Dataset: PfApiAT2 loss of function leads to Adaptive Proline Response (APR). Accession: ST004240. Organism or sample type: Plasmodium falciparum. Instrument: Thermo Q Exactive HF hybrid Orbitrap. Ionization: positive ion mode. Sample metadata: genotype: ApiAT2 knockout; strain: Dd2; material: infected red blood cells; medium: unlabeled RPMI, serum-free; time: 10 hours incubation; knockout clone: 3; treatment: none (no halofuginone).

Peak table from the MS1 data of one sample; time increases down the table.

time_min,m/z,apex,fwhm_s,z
1.68,72.814,3.5e5,3,-
1.68,650.536,2.9e5,5,-
1.68,632.632,2.7e5,4,1
1.68,682.361,2.2e6,5,1
1.68,615.496,1.8e6,6,-
1.68,70.810,1.4e6,3,-
1.68,72.702,1.1e6,4,-
1.68,463.331,8.9e5,4,1
1.68,468.389,8.6e5,2,1
1.68,634.648,5.9e5,4,1
1.68,613.481,5.6e5,9,1
1.68,70.809,4.7e5,3,-
1.68,473.344,4.3e5,2,1
1.68,72.701,3.8e5,4,-
1.69,371.315,1.3e6,5,1
1.69,419.315,6.4e5,5,1
1.70,531.274,3.5e5,5,1
1.70,393.205,3.5e5,4,-
1.70,392.287,1.1e6,5,-
1.70,421.284,7.5e5,4,1
1.70,479.373,3.2e5,7,1
1.70,659.286,2.7e5,5,-
1.71,429.372,1.8e6,5,-
1.71,223.063,3.3e5,5,-
1.71,436.341,2.7e5,5,-
1.71,474.312,1.1e6,4,1
1.71,377.228,7.0e5,4,1
1.71,329.159,6.4e5,3,-
1.71,637.481,5.6e5,10,1
1.71,413.265,3.2e5,3,1
1.72,548.322,3.2e6,4,1
1.72,403.232,1.6e6,4,1
1.72,74.096,1.4e6,8,-
1.72,172.115,9.9e5,5,1
1.72,576.352,3.6e5,4,1
1.72,420.331,2.9e5,4,-
1.73,400.247,4.1e5,6,-
1.73,361.221,5.6e5,3,-
1.74,463.378,1.8e6,6,1
1.74,484.254,7.1e5,3,1
1.74,475.297,6.3e5,3,-
1.74,311.294,4.1e5,4,-
1.74,116.053,4.0e5,4,-
1.74,476.300,3.9e5,2,-
1.74,251.046,3.8e5,3,-
1.74,337.143,3.7e5,2,-
1.74,345.256,3.5e5,3,-
1.74,431.351,3.3e5,4,-
1.74,431.242,3.2e5,3,-
1.74,369.124,3.2e5,3,-
1.74,544.421,2.9e5,7,-
1.74,655.491,2.9e5,10,-
1.74,425.304,2.8e5,4,-
1.74,458.399,2.7e5,6,-
1.74,279.158,2.3e6,3,1
1.74,390.336,3.1e5,4,-
1.74,245.138,3.1e5,8,-
1.74,321.240,3.0e5,3,-
1.75,299.257,8.5e5,5,1
1.75,283.263,4.6e5,4,-
1.75,171.138,2.8e5,4,-
1.75,163.075,3.0e6,3,1
1.75,205.086,1.1e6,3,-
1.75,343.153,6.6e5,3,1
1.75,255.231,4.3e5,4,-
1.75,321.166,2.8e5,2,-
1.75,307.226,2.1e6,3,1
1.75,225.148,6.0e5,3,-
1.75,330.263,4.5e5,3,-
1.75,281.247,3.0e5,4,-
1.76,325.237,2.6e6,3,1
1.76,157.122,1.7e6,3,1
1.76,295.226,6.1e5,4,-
1.76,279.231,4.2e5,7,-
1.76,297.242,3.6e5,3,-
1.76,241.216,3.2e5,3,-
1.77,269.247,6.2e5,3,-
1.77,149.059,5.8e5,3,-
1.77,347.218,4.0e5,3,-
1.77,358.200,3.7e5,4,-
1.77,289.216,3.5e5,3,-
1.77,495.404,3.3e5,5,1
1.77,523.360,3.0e5,5,-
1.77,553.390,1.0e6,2,1
1.77,229.143,8.0e5,5,-
1.77,518.405,5.2e5,5,1
1.77,493.388,4.5e5,4,-
1.77,514.409,3.1e5,7,-
1.77,535.397,3.1e5,3,-
1.78,531.407,4.0e6,3,1
1.78,528.426,1.0e6,6,1
1.78,530.442,8.0e5,7,-
1.78,467.372,7.7e5,4,1
1.78,507.366,6.6e5,3,1
1.78,430.375,5.7e5,8,-
1.78,488.394,4.9e5,6,1
1.78,474.378,4.8e5,4,1
1.78,500.394,4.0e5,6,1
1.78,533.383,3.2e5,3,1
1.78,546.437,3.0e5,7,-
1.78,617.511,3.4e6,5,1
1.78,337.273,3.2e6,4,1
1.78,502.410,1.8e6,6,1
1.78,626.570,9.1e5,3,1
1.78,598.540,6.9e5,3,1
1.78,445.367,6.1e5,5,-
1.78,609.526,4.7e5,4,-
1.78,562.337,3.3e5,3,-
1.78,596.321,3.2e5,4,1
1.78,270.279,3.1e5,6,-
1.78,189.127,3.1e5,9,-
1.78,70.727,3.0e5,4,-
1.78,582.509,2.9e5,3,-
1.78,455.266,2.8e5,4,-
1.78,576.465,2.7e5,2,-
1.79,637.558,3.3e6,4,-
1.79,663.574,1.4e6,4,-
1.79,645.542,1.4e6,5,1
1.79,575.503,1.3e6,3,1
1.79,664.586,8.3e5,5,-
1.79,624.555,7.6e5,3,1
1.79,666.602,3.8e5,3,-
1.79,516.426,3.5e5,8,-
1.79,593.514,3.3e5,4,1
1.79,589.481,3.1e5,4,-
1.79,563.502,2.9e5,3,-
1.79,551.503,2.9e5,3,-
1.79,669.543,2.9e5,4,-
1.79,586.540,2.8e5,4,1
1.79,367.335,3.6e6,3,1
1.79,603.534,3.3e6,3,1
1.79,605.550,2.9e6,3,1
1.79,431.094,1.7e6,2,1
1.79,584.524,1.2e6,3,1
1.79,601.518,1.2e6,3,1
1.79,619.529,1.1e6,4,-
1.79,644.530,1.1e6,5,-
1.79,133.065,1.0e6,6,-
1.79,621.544,9.1e5,4,1
1.79,311.257,8.4e5,4,-
1.79,285.242,7.5e5,4,-
1.79,70.951,6.2e5,3,-
1.79,549.487,6.1e5,3,1
1.79,594.160,6.0e5,3,-
1.79,623.561,5.1e5,3,-
1.79,361.273,4.8e5,4,-
1.79,81.070,4.2e5,2,-
1.79,325.273,3.9e5,4,-
1.79,105.070,3.8e5,4,-
1.79,599.503,3.7e5,3,-
1.79,247.242,3.1e5,3,-
1.79,542.207,2.9e5,5,-
1.79,595.529,1.3e6,3,1
1.79,383.366,1.3e6,2,-
1.79,582.342,6.0e5,4,1
1.79,365.320,4.5e5,3,1
1.79,205.195,3.6e5,3,-
1.79,403.311,3.3e5,2,-
1.79,569.316,3.3e5,3,1
1.79,512.415,3.1e5,3,-
1.80,250.987,2.5e6,4,-
1.80,397.382,1.7e6,3,1
1.80,431.278,1.7e6,5,1
1.80,161.132,1.2e6,3,1
1.80,135.117,9.8e5,3,-
1.80,147.117,9.1e5,3,-
1.80,175.148,8.3e5,3,-
1.80,395.366,7.9e5,2,1
1.80,476.336,6.9e5,4,1
1.80,319.153,6.6e5,3,-
1.80,327.289,6.2e5,3,-
1.80,203.179,5.6e5,3,-
1.80,189.164,5.0e5,2,-
1.80,92.336,4.4e5,2,-
1.80,517.371,4.3e5,3,-
1.80,245.226,4.2e5,3,-
1.80,182.962,3.8e5,4,-
1.80,472.363,3.6e5,5,-
1.80,536.238,3.6e5,4,-
1.80,285.257,3.4e5,2,-
1.80,191.106,3.0e5,5,-
1.80,439.341,2.9e5,6,-
1.80,381.315,2.9e5,5,-
1.80,273.257,2.7e5,2,-
1.80,446.370,2.7e5,4,-
1.80,149.132,6.8e5,3,-
1.80,257.226,5.0e5,3,-
1.80,620.532,4.3e5,3,-
1.80,233.226,4.2e5,3,-
1.80,217.195,3.8e5,2,-
1.80,259.242,3.8e5,3,-
1.80,587.297,3.7e5,3,1
1.80,671.560,2.9e5,3,-
1.81,219.210,6.0e5,3,-
1.81,81.070,4.3e5,2,-
1.81,229.195,3.6e5,3,-
1.81,591.534,3.5e5,3,-
1.81,399.325,2.1e6,3,1
1.81,223.988,1.4e6,4,-
1.81,243.210,1.1e6,3,-
